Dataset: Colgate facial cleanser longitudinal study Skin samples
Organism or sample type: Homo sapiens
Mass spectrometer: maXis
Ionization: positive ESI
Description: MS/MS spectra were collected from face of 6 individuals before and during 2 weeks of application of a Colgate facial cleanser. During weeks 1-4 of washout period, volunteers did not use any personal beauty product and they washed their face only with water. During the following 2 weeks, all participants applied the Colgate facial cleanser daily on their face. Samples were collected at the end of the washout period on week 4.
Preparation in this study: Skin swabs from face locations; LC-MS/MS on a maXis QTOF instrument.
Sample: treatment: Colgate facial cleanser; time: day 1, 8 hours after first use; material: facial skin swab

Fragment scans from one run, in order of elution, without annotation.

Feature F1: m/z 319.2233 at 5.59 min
93.068  100 | 125.101  64 | 197.126  48 | 149.062  47 | 317.194  47 | 264.253  47 | 281.268  44 | 195.125  40 | 118.064  40 | 317.164  40 | 185.130  37 | 281.231  37 | 229.079  36 | 279.231  36

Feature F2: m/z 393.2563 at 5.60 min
156.076  100 | 393.260  61 | 377.257  39 | 391.244  33 | 147.038  33 | 251.161  31 | 306.161  31 | 231.017  31 | 221.176  28 | 121.088  28 | 375.270  27 | 348.373  26 | 375.294  26 | 110.083  26

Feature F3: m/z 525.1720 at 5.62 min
279.173  100 | 239.157  81 | 125.085  74 | 523.428  74 | 141.100  71 | 383.225  71 | 383.253  69 | 364.254  65 | 187.124  60 | 293.151  59 | 135.056  57 | 179.076  57 | 267.103  56 | 522.325  56

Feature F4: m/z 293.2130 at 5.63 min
275.191  100 | 151.132  73 | 291.177  52 | 177.060  39 | 223.148  38 | 238.181  38 | 277.220  37 | 153.084  36 | 162.100  36 | 165.120  34 | 167.066  34 | 107.054  34 | 185.142  34 | 110.059  32

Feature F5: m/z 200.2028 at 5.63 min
200.200  100 | 163.147  17 | 153.081  10

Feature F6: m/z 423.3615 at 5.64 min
320.302  100 | 321.302  18 | 423.367  14 | 320.256  5 | 322.293  3 | 405.269  3 | 273.151  3 | 119.083  3 | 175.151  3 | 123.118  3 | 317.204  2 | 333.141  2 | 173.111  2 | 133.106  2

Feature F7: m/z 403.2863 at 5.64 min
401.266  100 | 401.228  76 | 187.162  75 | 181.123  74 | 382.146  72 | 267.153  70 | 227.171  69 | 147.086  63 | 243.177  59 | 184.097  58 | 291.267  58 | 255.137  53 | 93.071  51 | 163.115  48

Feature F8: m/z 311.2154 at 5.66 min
293.214  100 | 293.153  33 | 294.204  28 | 294.241  16 | 95.083  15 | 295.147  14 | 203.180  13 | 275.213  13 | 221.229  12 | 125.094  12 | 251.260  12 | 309.127  11 | 250.980  11 | 309.177  11

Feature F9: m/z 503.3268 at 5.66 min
501.302  100 | 163.070  64 | 501.354  63 | 117.057  48 | 169.095  41 | 453.385  40 | 277.222  39 | 385.197  38 | 326.251  36 | 191.070  34 | 133.047  33 | 162.052  33 | 200.175  32 | 295.250  32

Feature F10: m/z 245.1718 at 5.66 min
217.146  100 | 125.097  14 | 171.125  14 | 97.109  12 | 218.155  11 | 199.136  10 | 218.131  9 | 135.079  6 | 93.069  6 | 227.168  5 | 139.124  5 | 107.102  5 | 136.077  4 | 200.121  4

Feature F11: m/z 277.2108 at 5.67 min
110.111  100 | 177.182  100 | 137.105  99 | 165.100  96 | 117.073  91 | 131.094  91 | 93.070  88 | 147.140  88 | 105.080  84 | 107.084  82 | 185.150  78 | 150.136  76 | 241.201  73 | 231.201  72

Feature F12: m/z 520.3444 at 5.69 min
520.346  100 | 184.074  98 | 104.109  55 | 517.419  12 | 518.281  11 | 157.118  8 | 517.390  8 | 265.155  8 | 518.396  8 | 185.070  7 | 517.280  7 | 518.331  7 | 502.328  6 | 289.195  6

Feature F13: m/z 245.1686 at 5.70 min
217.140  100 | 217.174  54 | 199.132  31 | 143.110  18 | 135.087  16 | 197.924  14 | 227.196  13 | 97.097  12 | 153.084  12 | 231.135  11 | 218.137  11 | 227.169  8 | 171.163  5

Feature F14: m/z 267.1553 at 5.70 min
267.152  100 | 251.182  17 | 95.086  16 | 91.050  13 | 99.081  12 | 249.189  11 | 251.213  11 | 124.124  10 | 232.230  9 | 186.122  8 | 121.093  7 | 135.146  7 | 233.212  6 | 232.167  6

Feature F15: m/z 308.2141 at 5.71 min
290.217  100 | 192.139  80 | 262.219  48 | 189.114  41 | 164.105  38 | 193.149  29 | 288.204  26 | 107.092  25 | 291.191  23 | 291.235  21 | 171.105  21 | 163.147  17 | 91.060  16 | 139.109  16

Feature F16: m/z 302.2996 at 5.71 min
284.298  100 | 285.301  18 | 255.298  15 | 300.280  12 | 177.095  12 | 126.101  12 | 300.301  12 | 163.115  12 | 219.128  11 | 95.085  10 | 240.245  10 | 255.160  10 | 282.207  10 | 208.214  8

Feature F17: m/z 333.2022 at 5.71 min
253.216  100 | 315.241  60 | 272.226  28 | 211.028  26 | 315.099  26 | 125.134  25 | 271.207  23 | 254.222  22 | 278.102  20 | 187.148  19 | 263.192  19 | 211.115  17 | 271.182  17 | 139.089  16

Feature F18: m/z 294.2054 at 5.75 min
294.202  100 | 219.166  29 | 175.143  24 | 277.166  20 | 151.142  17 | 95.103  17 | 179.119  16 | 215.134  16 | 107.087  15 | 220.156  15 | 259.178  15 | 139.064  15 | 157.121  15 | 177.133  14

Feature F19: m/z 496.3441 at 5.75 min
184.072  100 | 184.093  93 | 496.340  82 | 185.091  14 | 145.101  11 | 415.301  10 | 377.270  9 | 225.099  8 | 444.343  8 | 86.095  8 | 213.122  8 | 458.326  8 | 415.347  8 | 243.156  8

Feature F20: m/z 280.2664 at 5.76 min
95.084  100 | 223.156  82 | 191.202  48 | 196.948  45 | 196.092  43 | 219.217  41 | 189.156  40 | 207.088  38 | 261.204  38 | 135.104  37 | 95.101  37 | 111.102  36 | 221.130  36 | 253.171  35

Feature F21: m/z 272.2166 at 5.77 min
90.053  100 | 272.213  61 | 90.069  52 | 183.179  6 | 91.056  5 | 123.114  4 | 139.112  4 | 95.085  4 | 183.159  4 | 237.213  3 | 219.202  3 | 183.205  3 | 171.120  3 | 165.199  2

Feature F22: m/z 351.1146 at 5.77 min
349.200  100 | 233.159  70 | 176.120  67 | 179.186  66 | 330.173  66 | 286.181  64 | 209.150  59 | 133.108  55 | 293.211  55 | 167.098  54 | 336.199  54 | 223.129  53 | 335.275  52 | 201.163  50

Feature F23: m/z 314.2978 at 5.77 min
296.297  100 | 149.060  39 | 117.056  18 | 297.305  17 | 278.280  15 | 295.231  9 | 95.086  9 | 277.212  8 | 257.220  8 | 81.046  8 | 203.178  7 | 105.035  7 | 219.210  7 | 267.222  6

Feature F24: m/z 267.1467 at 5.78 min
251.210  100 | 249.156  99 | 95.084  44 | 165.149  36 | 125.095  26 | 165.109  26 | 223.164  25 | 191.107  22 | 265.225  21 | 208.136  20 | 249.252  20 | 191.180  20 | 169.134  16 | 231.262  9

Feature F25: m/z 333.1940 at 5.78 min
331.192  100 | 90.056  46 | 149.061  30 | 237.223  27 | 272.233  25 | 255.230  22 | 331.154  21 | 136.122  19 | 91.051  19 | 123.120  18 | 256.238  17 | 173.015  17 | 189.125  17 | 105.034  17

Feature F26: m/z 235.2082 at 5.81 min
217.217  100 | 177.110  78 | 217.186  72 | 109.063  60 | 218.160  59 | 135.143  53 | 189.080  49 | 233.121  45 | 203.066  44 | 218.202  43 | 217.112  41 | 94.078  40 | 151.136  40 | 161.109  14

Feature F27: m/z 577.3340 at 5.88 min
361.196  100 | 575.334  85 | 275.126  55 | 293.211  51 | 307.097  38 | 276.125  37 | 574.347  37 | 559.286  36 | 543.299  35 | 109.093  33 | 557.374  32 | 367.215  31 | 391.242  30 | 365.176  30

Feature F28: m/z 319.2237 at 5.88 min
319.221  100 | 273.189  15 | 191.024  12 | 135.081  11 | 317.204  9 | 254.219  9 | 259.153  8 | 189.170  8 | 167.036  8 | 166.120  8 | 255.223  7 | 249.229  7 | 261.185  6 | 255.182  3

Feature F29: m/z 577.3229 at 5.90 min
575.331  100 | 275.120  97 | 463.279  66 | 520.380  61 | 332.145  59 | 561.243  58 | 335.214  57 | 263.195  55 | 279.131  55 | 209.117  53 | 249.052  51 | 236.130  49 | 364.201  49 | 524.354  49

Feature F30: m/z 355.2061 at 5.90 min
107.073  100 | 275.270  23 | 187.037  16 | 275.220  16 | 187.013  13 | 353.234  10 | 308.144  8 | 85.097  8 | 277.283  7 | 171.116  6 | 108.061  6 | 213.192  6 | 228.182  6 | 213.143  6

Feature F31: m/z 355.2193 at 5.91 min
107.069  100 | 187.013  28 | 275.270  17 | 108.078  12 | 275.221  9 | 179.184  8 | 353.225  8 | 275.240  8 | 123.124  8 | 353.307  7 | 276.229  7 | 89.062  7 | 353.263  6 | 335.223  6

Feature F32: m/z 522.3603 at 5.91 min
184.053  100 | 184.086  76 | 185.053  10 | 106.041  7 | 111.067  5 | 520.241  5 | 519.273  5 | 185.081  5 | 275.165  5 | 190.152  4 | 381.261  4 | 111.036  4 | 143.086  4 | 161.106  4

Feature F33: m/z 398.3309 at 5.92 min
398.337  100 | 296.283  51 | 296.253  34 | 297.295  22 | 339.225  22 | 396.210  16 | 396.315  14 | 255.178  14 | 277.194  13 | 283.190  12 | 177.129  12 | 297.101  12 | 161.121  11 | 153.092  11

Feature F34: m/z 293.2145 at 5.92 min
277.240  100 | 152.052  77 | 169.095  72 | 275.185  65 | 275.206  56 | 238.074  54 | 291.173  54 | 155.069  49 | 163.083  47 | 261.170  47 | 97.053  46 | 167.039  46 | 255.209  46 | 259.225  43

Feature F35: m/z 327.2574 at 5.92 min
117.054  100 | 327.262  79 | 219.231  25 | 191.153  22 | 291.241  21 | 307.244  21 | 310.241  21 | 111.099  16 | 173.111  16 | 285.272  15 | 276.209  15 | 118.063  14 | 181.062  14 | 218.202  14

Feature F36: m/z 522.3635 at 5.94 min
184.070  100 | 185.072  6 | 520.328  5 | 293.220  4 | 95.084  3 | 163.110  3 | 225.115  3 | 125.058  3 | 520.295  3 | 125.098  3 | 353.191  3 | 265.243  2 | 215.145  2 | 504.343  2

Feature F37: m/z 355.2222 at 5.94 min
107.068  100 | 187.025  21 | 275.254  15 | 245.225  14 | 153.095  12 | 337.223  11 | 337.268  10 | 292.262  8 | 188.036  8 | 195.105  7 | 189.164  7 | 219.203  7 | 243.214  7 | 101.057  7

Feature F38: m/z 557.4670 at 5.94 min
539.437  100 | 521.428  96 | 293.243  47 | 279.239  43 | 255.175  40 | 555.306  40 | 173.131  37 | 277.185  37 | 521.394  34 | 265.212  34 | 259.179  34 | 109.098  33 | 143.105  33 | 203.176  31

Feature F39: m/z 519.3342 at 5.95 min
184.070  100 | 517.323  26 | 301.179  21 | 159.115  17 | 223.093  16 | 517.289  16 | 425.289  14 | 149.128  13 | 253.103  13 | 517.465  13 | 143.111  12 | 173.134  12 | 226.132  12 | 386.193  12

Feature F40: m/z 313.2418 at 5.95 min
279.226  100 | 149.056  99 | 221.186  60 | 295.222  60 | 311.211  60 | 267.193  59 | 172.104  51 | 271.266  49 | 105.032  47 | 106.034  46 | 238.177  45 | 147.081  40 | 195.093  40 | 145.082  38

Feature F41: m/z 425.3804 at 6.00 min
322.315  100 | 425.380  29 | 323.318  23 | 324.319  3

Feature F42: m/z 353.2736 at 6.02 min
261.251  100 | 261.215  81 | 262.248  35 | 243.207  33 | 149.104  27 | 129.069  25 | 243.240  18 | 219.232  17 | 164.137  16 | 223.174  16 | 119.092  15 | 159.134  14 | 231.079  14 | 191.172  14

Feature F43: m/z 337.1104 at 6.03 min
337.111  100 | 293.220  15 | 319.161  10 | 191.150  9 | 189.118  9 | 293.139  8 | 169.089  8 | 177.135  8 | 185.146  8 | 233.231  8 | 123.116  7 | 173.062  7 | 291.196  7 | 85.068  7

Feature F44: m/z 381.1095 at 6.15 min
381.109  100 | 379.275  15 | 275.266  13 | 179.103  12 | 345.253  12 | 166.043  12 | 219.131  11 | 124.078  11 | 160.121  11 | 203.141  11 | 253.188  11 | 341.211  11 | 367.257  11 | 167.107  10

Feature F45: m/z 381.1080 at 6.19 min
381.105  100 | 209.162  15 | 322.308  13 | 246.182  12 | 364.299  11 | 313.108  10 | 163.073  10 | 137.128  10 | 247.164  9 | 293.126  9 | 164.082  8 | 379.204  8 | 251.170  7 | 359.222  7

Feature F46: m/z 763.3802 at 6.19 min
421.232  100 | 422.236  18 | 365.133  16 | 366.137  10 | 165.090  4 | 367.144  4 | 321.152  4 | 761.424  3 | 761.483  2 | 423.229  2 | 419.195  2 | 322.143  2 | 363.180  2

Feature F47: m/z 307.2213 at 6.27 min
305.209  100 | 305.241  83 | 207.063  59 | 149.133  57 | 269.188  53 | 291.233  46 | 284.168  43 | 95.083  42 | 218.069  38 | 223.117  38 | 275.198  35 | 163.142  34 | 288.234  32 | 266.031  31

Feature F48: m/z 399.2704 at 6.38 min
399.271  100 | 273.210  15 | 327.298  13 | 296.296  13 | 281.213  11 | 177.090  10 | 93.065  10 | 313.171  10 | 397.281  10 | 364.261  10 | 371.224  9 | 397.227  9 | 133.059  9 | 235.240  9

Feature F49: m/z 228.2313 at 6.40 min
228.229  100 | 123.079  24 | 211.129  16 | 151.112  15 | 145.102  15 | 112.052  12 | 209.187  12 | 191.175  9 | 192.106  7

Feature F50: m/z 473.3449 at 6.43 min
473.343  100 | 471.334  10 | 137.128  8 | 427.307  6 | 93.069  5 | 414.305  5 | 297.212  5 | 223.132  4 | 268.085  4 | 109.102  4 | 133.086  4 | 276.111  4 | 142.057  4 | 299.240  4

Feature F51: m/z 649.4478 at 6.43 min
649.448  100 | 337.235  17 | 439.255  13 | 337.100  12 | 291.166  11 | 647.390  11 | 335.199  11 | 79.058  10 | 184.070  10 | 167.107  10 | 223.132  9 | 647.437  9 | 613.443  9 | 647.471  9

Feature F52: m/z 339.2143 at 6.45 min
337.214  100 | 337.090  82 | 201.154  44 | 291.186  42 | 95.087  41 | 323.245  30 | 241.183  27 | 173.117  23 | 255.070  16 | 143.105  14 | 331.183  14 | 195.132  13 | 273.175  13 | 296.258  13

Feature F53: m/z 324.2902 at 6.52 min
293.209  100 | 293.239  59 | 149.134  52 | 306.278  50 | 97.100  47 | 293.172  43 | 322.253  43 | 99.078  38 | 307.217  38 | 277.211  37 | 308.236  36 | 167.132  35 | 322.221  34 | 241.189  32

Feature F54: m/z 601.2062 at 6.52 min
601.204  100 | 233.078  15 | 381.094  12 | 283.263  8 | 382.094  5 | 599.359  5 | 281.248  3 | 285.238  3 | 265.247  2 | 479.163  2 | 307.226  2 | 137.135  2 | 319.227  2 | 222.141  2

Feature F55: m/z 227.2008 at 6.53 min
209.187  100 | 191.176  94 | 109.098  19 | 209.218  17 | 210.190  17 | 135.113  14 | 121.097  14 | 97.059  12 | 129.087  12 | 153.123  11 | 97.098  11 | 125.090  10 | 139.107  9 | 81.068  9

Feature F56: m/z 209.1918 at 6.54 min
191.171  100 | 95.080  54 | 107.076  28 | 135.100  25 | 109.094  24 | 131.033  21 | 133.094  20 | 91.046  18 | 81.065  16 | 121.094  16 | 149.112  16 | 164.141  15 | 192.171  15 | 123.137  14

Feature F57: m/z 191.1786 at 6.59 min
191.179  100 | 109.100  19

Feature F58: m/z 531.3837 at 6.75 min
531.380  100 | 529.346  13 | 451.315  5 | 211.128  3 | 421.298  3 | 469.345  3 | 173.132  3 | 289.221  3 | 199.143  3 | 528.296  2 | 411.319  2 | 249.185  2 | 285.222  2 | 470.319  2

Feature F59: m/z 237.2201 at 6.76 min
237.218  100 | 95.088  30 | 210.116  24 | 219.213  22 | 217.194  19 | 159.110  18 | 154.140  17 | 149.134  16 | 107.092  15 | 175.101  15 | 218.208  13 | 122.106  12 | 167.074  7

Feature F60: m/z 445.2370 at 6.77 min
445.231  100 | 443.335  28 | 389.167  13 | 315.096  9 | 259.031  5 | 333.101  4 | 179.064  4 | 343.167  3 | 390.166  2 | 316.091  2 | 345.179  2 | 287.094  2 | 334.106  1 | 277.044  1
